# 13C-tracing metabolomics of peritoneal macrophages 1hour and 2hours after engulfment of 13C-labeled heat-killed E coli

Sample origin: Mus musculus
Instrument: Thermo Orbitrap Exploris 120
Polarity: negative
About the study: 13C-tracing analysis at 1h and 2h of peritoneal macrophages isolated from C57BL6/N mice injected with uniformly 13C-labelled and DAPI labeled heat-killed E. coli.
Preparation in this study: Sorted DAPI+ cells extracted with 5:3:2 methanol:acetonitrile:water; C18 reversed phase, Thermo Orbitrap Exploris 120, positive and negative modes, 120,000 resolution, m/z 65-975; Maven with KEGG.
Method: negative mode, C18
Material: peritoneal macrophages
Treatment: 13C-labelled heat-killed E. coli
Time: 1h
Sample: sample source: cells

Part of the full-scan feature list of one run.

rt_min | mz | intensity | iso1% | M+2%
2.73 | 719.466 | 2.2e5 | - | -
2.73 | 437.305 | 1.7e5 | - | -
2.73 | 134.891 | 1.5e5 | - | -
2.73 | 585.529 | 1.2e5 | - | -
2.73 | 736.484 | 1.2e5 | - | -
2.73 | 285.083 | 1.1e5 | - | -
2.73 | 686.973 | 1.1e5 | - | -
2.73 | 147.959 | 1.0e5 | - | -
2.73 | 411.348 | 9.3e4 | - | -
2.74 | 819.551 | 1.5e5 | - | -
2.74 | 161.914 | 1.2e5 | - | -
2.74 | 123.902 | 3.4e5 | - | -
2.74 | 793.535 | 2.4e5 | - | -
2.74 | 411.288 | 1.3e5 | - | -
2.74 | 504.954 | 1.2e5 | - | -
2.74 | 581.401 | 1.2e5 | - | -
2.74 | 199.007 | 1.1e5 | - | -
2.75 | 375.221 | 4.8e5 | - | -
2.75 | 787.550 | 4.2e5 | - | -
2.75 | 509.386 | 3.2e5 | - | -
2.75 | 101.510 | 2.7e5 | - | -
2.75 | 452.983 | 1.8e5 | - | -
2.75 | 454.980 | 1.7e5 | - | -
2.75 | 187.098 | 1.6e5 | - | -
2.75 | 687.506 | 1.6e5 | - | -
2.75 | 673.965 | 1.5e5 | - | -
2.75 | 486.944 | 1.5e5 | - | -
2.75 | 101.621 | 1.3e5 | - | -
2.75 | 315.210 | 8.0e5 | 19 | 37
2.75 | 134.897 | 3.9e5 | - | -
2.75 | 753.625 | 3.8e5 | 50 | -
2.75 | 790.553 | 2.3e5 | - | -
2.75 | 377.086 | 1.7e5 | - | -
2.75 | 375.276 | 1.6e5 | - | -
2.75 | 67.726 | 1.5e5 | - | -
2.75 | 822.650 | 1.3e5 | - | -
2.75 | 422.151 | 1.2e5 | - | -
2.75 | 797.555 | 9.9e4 | - | -
2.76 | 659.544 | 2.5e5 | - | -
2.76 | 848.574 | 1.7e5 | - | -
2.76 | 685.462 | 1.5e5 | - | -
2.76 | 551.363 | 1.2e5 | - | -
2.76 | 398.258 | 1.1e5 | - | -
2.76 | 367.256 | 5.7e5 | - | -
2.76 | 486.274 | 5.4e5 | - | -
2.76 | 91.317 | 3.4e5 | - | -
2.76 | 443.233 | 1.9e5 | - | -
2.76 | 160.911 | 1.5e5 | - | -
2.76 | 539.391 | 1.3e5 | - | -
2.76 | 762.585 | 1.2e5 | - | -
2.76 | 538.915 | 9.9e4 | - | -
2.77 | 125.900 | 1.6e5 | - | -
2.77 | 518.281 | 1.5e5 | - | -
2.77 | 572.516 | 1.4e5 | - | -
2.77 | 758.526 | 9.8e4 | - | -
2.77 | 790.539 | 1.5e5 | - | -
2.77 | 735.501 | 1.3e5 | - | -
2.77 | 547.235 | 1.1e5 | - | -
2.78 | 395.293 | 3.8e5 | - | -
2.78 | 444.262 | 2.9e5 | - | -
2.78 | 344.174 | 2.4e5 | - | -
2.78 | 298.157 | 1.5e5 | - | -
2.78 | 792.576 | 1.5e5 | - | -
2.78 | 629.368 | 1.5e5 | - | -
2.78 | 722.472 | 1.2e5 | - | -
2.78 | 439.301 | 1.2e5 | - | -
2.78 | 275.050 | 1.1e5 | - | -
2.78 | 724.987 | 1.7e5 | - | -
2.78 | 160.038 | 1.4e5 | - | -
2.78 | 101.024 | 1.2e5 | - | -
2.78 | 623.215 | 1.2e5 | - | -
2.78 | 715.511 | 1.2e5 | - | -
2.78 | 745.503 | 1.0e5 | - | -
2.78 | 443.235 | 1.3e5 | - | -
2.78 | 366.222 | 1.2e5 | - | -
2.78 | 458.261 | 1.2e5 | - | -
2.78 | 156.866 | 9.6e4 | - | -
2.79 | 369.268 | 6.1e5 | - | -
2.79 | 571.112 | 2.1e5 | - | -
2.79 | 770.530 | 1.6e5 | - | -
2.79 | 573.109 | 1.2e5 | - | -
2.79 | 375.278 | 1.2e5 | - | -
2.79 | 415.307 | 7.8e5 | 25 | -
2.79 | 742.539 | 5.4e5 | - | -
2.79 | 851.580 | 3.1e5 | 63 | -
2.79 | 401.291 | 2.6e5 | - | -
2.79 | 435.164 | 1.1e5 | - | -
2.79 | 794.527 | 1.1e5 | - | -
2.79 | 284.268 | 9.9e4 | - | -
2.79 | 362.281 | 9.6e4 | - | -
2.80 | 792.532 | 4.7e5 | - | -
2.80 | 403.325 | 1.4e5 | - | -
2.80 | 539.326 | 1.1e5 | - | -
2.81 | 365.286 | 2.3e5 | - | -
2.81 | 611.384 | 2.0e5 | 44 | -
2.81 | 748.488 | 1.8e5 | - | -
2.81 | 701.533 | 1.2e5 | - | -
2.81 | 313.165 | 1.0e5 | - | -
2.81 | 539.391 | 1.7e5 | - | -
2.81 | 147.959 | 1.4e5 | - | -
